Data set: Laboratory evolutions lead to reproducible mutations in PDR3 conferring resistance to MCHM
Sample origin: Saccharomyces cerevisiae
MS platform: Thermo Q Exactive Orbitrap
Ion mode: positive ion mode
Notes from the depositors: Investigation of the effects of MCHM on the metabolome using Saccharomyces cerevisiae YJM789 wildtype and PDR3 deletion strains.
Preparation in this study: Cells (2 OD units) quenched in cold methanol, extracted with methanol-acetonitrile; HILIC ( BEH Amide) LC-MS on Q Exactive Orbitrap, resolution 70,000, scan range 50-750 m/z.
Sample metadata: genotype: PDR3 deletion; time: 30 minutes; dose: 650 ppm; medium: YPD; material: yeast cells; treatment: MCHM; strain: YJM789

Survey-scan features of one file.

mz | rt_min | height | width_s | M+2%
526.263 | 2.20 | 2.6e6 | 3 | -
629.290 | 2.20 | 2.1e6 | 3 | -
315.148 | 2.20 | 1.6e6 | 3 | -
429.210 | 2.20 | 1.3e6 | 3 | -
226.119 | 2.20 | 1.0e6 | 4 | -
319.162 | 2.20 | 9.6e5 | 3 | -
588.263 | 2.20 | 7.0e5 | 5 | -
427.722 | 2.20 | 5.7e5 | 3 | -
264.119 | 2.20 | 5.4e5 | 4 | -
650.279 | 2.20 | 5.1e5 | 2 | -
729.342 | 2.20 | 4.9e5 | 3 | -
296.098 | 2.20 | 2.8e5 | 14 | -
384.188 | 2.20 | 2.2e5 | 5 | -
378.116 | 2.20 | 1.6e5 | 3 | -
471.220 | 2.20 | 1.6e5 | 6 | -
173.056 | 2.22 | 2.3e6 | 3 | -
299.082 | 2.22 | 2.1e6 | 3 | -
258.156 | 2.22 | 2.1e6 | 6 | -
535.237 | 2.22 | 1.3e6 | 3 | -
486.231 | 2.22 | 1.3e6 | 6 | -
504.262 | 2.22 | 1.2e6 | 4 | -
378.182 | 2.22 | 1.1e6 | 4 | -
473.236 | 2.22 | 9.5e5 | 3 | -
613.152 | 2.22 | 4.8e5 | 4 | -
152.057 | 2.22 | 4.2e5 | 5 | -
374.167 | 2.22 | 4.0e5 | 5 | -
127.123 | 2.22 | 3.1e5 | 6 | -
504.745 | 2.22 | 2.9e5 | 3 | -
274.104 | 2.22 | 2.9e5 | 3 | -
560.294 | 2.22 | 2.8e5 | 3 | -
639.310 | 2.22 | 2.7e5 | 3 | -
485.359 | 2.22 | 2.3e5 | 5 | -
435.173 | 2.22 | 2.1e5 | 3 | -
189.087 | 2.23 | 2.2e6 | 3 | -
519.205 | 2.23 | 1.3e6 | 3 | -
332.157 | 2.23 | 1.3e6 | 3 | -
336.140 | 2.23 | 8.3e5 | 4 | -
713.347 | 2.23 | 6.8e5 | 4 | -
594.289 | 2.23 | 6.3e5 | 4 | -
456.209 | 2.23 | 6.0e5 | 3 | -
339.128 | 2.23 | 6.0e5 | 3 | -
335.064 | 2.23 | 4.4e5 | 10 | -
612.300 | 2.23 | 2.7e5 | 3 | -
129.582 | 2.23 | 2.7e5 | 5 | -
454.278 | 2.23 | 2.7e5 | 6 | -
227.643 | 2.23 | 2.4e5 | 5 | -
357.177 | 2.23 | 1.8e5 | 3 | -
558.252 | 2.24 | 2.6e6 | 3 | -
542.258 | 2.24 | 2.3e6 | 3 | -
578.261 | 2.24 | 2.0e6 | 3 | -
140.011 | 2.24 | 1.8e6 | 54 | -
367.136 | 2.24 | 1.8e6 | 3 | -
492.194 | 2.24 | 9.9e5 | 3 | -
305.146 | 2.24 | 8.5e5 | 3 | -
608.779 | 2.24 | 7.7e5 | 3 | -
245.161 | 2.24 | 7.6e5 | 3 | -
345.221 | 2.24 | 6.0e5 | 4 | -
618.274 | 2.24 | 6.0e5 | 3 | -
697.315 | 2.24 | 5.9e5 | 3 | -
348.071 | 2.24 | 5.1e5 | 24 | -
260.125 | 2.24 | 3.6e5 | 3 | -
602.261 | 2.24 | 3.2e5 | 3 | -
490.215 | 2.24 | 2.7e5 | 3 | -
296.161 | 2.24 | 2.5e5 | 3 | -
329.219 | 2.24 | 2.1e5 | 4 | -
349.161 | 2.24 | 1.8e5 | 3 | -
155.107 | 2.24 | 8.9e4 | 6 | -
388.183 | 2.26 | 1.9e6 | 4 | -
402.199 | 2.26 | 1.9e6 | 3 | -
532.773 | 2.26 | 1.4e6 | 3 | -
278.099 | 2.26 | 1.1e6 | 3 | -
503.210 | 2.26 | 5.5e5 | 5 | -
331.162 | 2.26 | 5.5e5 | 3 | -
349.136 | 2.26 | 4.2e5 | 6 | -
459.220 | 2.26 | 3.4e5 | 4 | -
322.125 | 2.26 | 1.6e5 | 3 | -
151.097 | 2.26 | 1.0e5 | 6 | -
230.248 | 2.26 | 9.6e4 | 7 | -
283.019 | 2.26 | 8.7e4 | 9 | -
261.120 | 2.27 | 1.7e6 | 4 | -
329.194 | 2.27 | 6.8e5 | 5 | -
600.262 | 2.27 | 4.5e5 | 4 | -
588.805 | 2.27 | 4.5e5 | 3 | -
389.167 | 2.27 | 4.2e5 | 3 | -
458.188 | 2.27 | 4.1e5 | 3 | -
415.194 | 2.27 | 3.8e5 | 4 | -
671.300 | 2.27 | 3.3e5 | 6 | -
254.143 | 2.27 | 3.3e5 | 3 | -
559.286 | 2.27 | 2.9e5 | 3 | -
407.701 | 2.27 | 2.6e5 | 3 | -
266.187 | 2.27 | 1.4e5 | 3 | -
126.055 | 2.27 | 1.3e5 | 13 | -
117.103 | 2.27 | 9.3e4 | 10 | -
220.093 | 2.28 | 2.2e6 | 3 | -
669.321 | 2.28 | 1.4e6 | 3 | -
521.221 | 2.28 | 1.2e6 | 3 | -
445.205 | 2.28 | 1.1e6 | 3 | -
599.279 | 2.28 | 1.0e6 | 3 | -
303.130 | 2.28 | 9.3e5 | 4 | -
515.222 | 2.28 | 7.2e5 | 3 | -
259.129 | 2.28 | 6.7e5 | 5 | -
277.140 | 2.28 | 6.2e5 | 6 | -
142.027 | 2.28 | 4.6e5 | 17 | -
530.258 | 2.28 | 4.2e5 | 4 | -
523.214 | 2.28 | 4.1e5 | 4 | -
434.152 | 2.28 | 3.6e5 | 6 | -
596.229 | 2.28 | 3.1e5 | 6 | -
418.193 | 2.28 | 2.3e5 | 4 | -
684.333 | 2.28 | 2.0e5 | 6 | -
575.286 | 2.30 | 1.0e6 | 3 | -
502.245 | 2.30 | 7.9e5 | 5 | -
454.728 | 2.30 | 6.5e5 | 4 | -
251.626 | 2.30 | 5.8e5 | 5 | -
732.354 | 2.30 | 5.3e5 | 4 | -
335.156 | 2.30 | 3.7e5 | 3 | -
61.042 | 2.30 | 3.1e5 | 6 | -
586.280 | 2.30 | 3.1e5 | 4 | -
572.267 | 2.30 | 2.3e5 | 4 | -
324.059 | 2.30 | 2.3e5 | 11 | -
529.226 | 2.30 | 2.2e5 | 3 | -
338.058 | 2.30 | 1.9e5 | 8 | -
330.060 | 2.30 | 1.2e5 | 4 | -
64.017 | 2.30 | 1.1e5 | 7 | -
348.670 | 2.31 | 2.2e6 | 4 | -
295.074 | 2.31 | 2.0e6 | 4 | -
573.252 | 2.31 | 1.7e6 | 4 | -
284.640 | 2.31 | 1.1e6 | 3 | -
247.104 | 2.31 | 8.8e5 | 3 | -
305.110 | 2.31 | 7.6e5 | 4 | -
517.226 | 2.31 | 6.7e5 | 7 | -
589.142 | 2.31 | 4.8e5 | 4 | -
392.186 | 2.31 | 4.3e5 | 2 | -
291.130 | 2.31 | 4.3e5 | 9 | -
714.342 | 2.31 | 3.9e5 | 3 | -
452.176 | 2.31 | 3.4e5 | 2 | -
357.675 | 2.31 | 3.2e5 | 3 | -
655.305 | 2.31 | 3.0e5 | 3 | -
604.258 | 2.31 | 2.6e5 | 3 | -
252.171 | 2.31 | 2.5e5 | 4 | -
274.177 | 2.31 | 2.2e5 | 3 | -
287.130 | 2.31 | 2.2e5 | 3 | -
206.056 | 2.31 | 1.9e5 | 10 | -
361.137 | 2.31 | 1.6e5 | 4 | -
68.994 | 2.31 | 1.3e5 | 17 | -
189.980 | 2.31 | 9.1e4 | 6 | -
696.332 | 2.32 | 2.4e6 | 4 | -
170.066 | 2.32 | 2.1e6 | 3 | -
393.144 | 2.32 | 1.5e6 | 3 | -
213.582 | 2.32 | 1.1e6 | 3 | -
136.062 | 2.32 | 1.0e6 | 4 | -
404.178 | 2.32 | 9.1e5 | 4 | -
194.066 | 2.32 | 8.5e5 | 3 | -
287.077 | 2.32 | 7.9e5 | 3 | -
715.832 | 2.32 | 7.0e5 | 4 | -
326.052 | 2.32 | 3.7e5 | 6 | -
83.051 | 2.32 | 1.2e5 | 12 | -
143.082 | 2.32 | 1.0e5 | 7 | -
629.290 | 2.34 | 2.4e6 | 4 | -
333.141 | 2.34 | 2.4e6 | 3 | -
567.284 | 2.34 | 1.1e6 | 4 | -
576.351 | 2.34 | 9.8e5 | 4 | -
288.679 | 2.34 | 8.8e5 | 4 | -
211.108 | 2.34 | 8.7e5 | 3 | -
689.274 | 2.34 | 6.9e5 | 4 | -
433.167 | 2.34 | 6.6e5 | 3 | -
490.179 | 2.34 | 5.8e5 | 3 | -
613.294 | 2.34 | 5.4e5 | 3 | -
315.149 | 2.34 | 3.9e5 | 4 | -
682.808 | 2.34 | 3.3e5 | 3 | -
616.258 | 2.34 | 2.7e5 | 5 | -
367.190 | 2.34 | 2.4e5 | 3 | -
497.734 | 2.34 | 2.3e5 | 5 | -
625.295 | 2.34 | 1.9e5 | 3 | -
663.258 | 2.34 | 1.6e5 | 4 | -
230.630 | 2.34 | 1.5e5 | 3 | -
314.587 | 2.34 | 1.5e5 | 4 | -
83.039 | 2.34 | 1.1e5 | 5 | -
162.076 | 2.35 | 2.7e6 | 4 | -
687.295 | 2.35 | 1.9e6 | 4 | -
522.187 | 2.35 | 1.1e6 | 3 | -
305.646 | 2.35 | 1.1e6 | 4 | -
226.155 | 2.35 | 6.9e5 | 4 | -
419.178 | 2.35 | 6.7e5 | 2 | -
448.203 | 2.35 | 5.0e5 | 4 | -
533.221 | 2.35 | 4.0e5 | 4 | -
387.199 | 2.35 | 3.9e5 | 3 | -
632.266 | 2.35 | 3.2e5 | 4 | -
681.321 | 2.35 | 3.1e5 | 4 | -
651.329 | 2.35 | 2.7e5 | 3 | -
271.632 | 2.35 | 2.7e5 | 3 | -
578.276 | 2.35 | 1.7e5 | 5 | -
348.152 | 2.35 | 1.5e5 | 5 | -
169.086 | 2.35 | 9.3e4 | 9 | -
303.146 | 2.36 | 1.9e6 | 3 | -
620.253 | 2.36 | 1.2e6 | 3 | -
238.155 | 2.36 | 1.1e6 | 3 | -
560.232 | 2.36 | 4.6e5 | 4 | -
412.144 | 2.36 | 4.1e5 | 3 | -
113.518 | 2.36 | 3.1e5 | 34 | -
252.663 | 2.36 | 3.1e5 | 3 | -
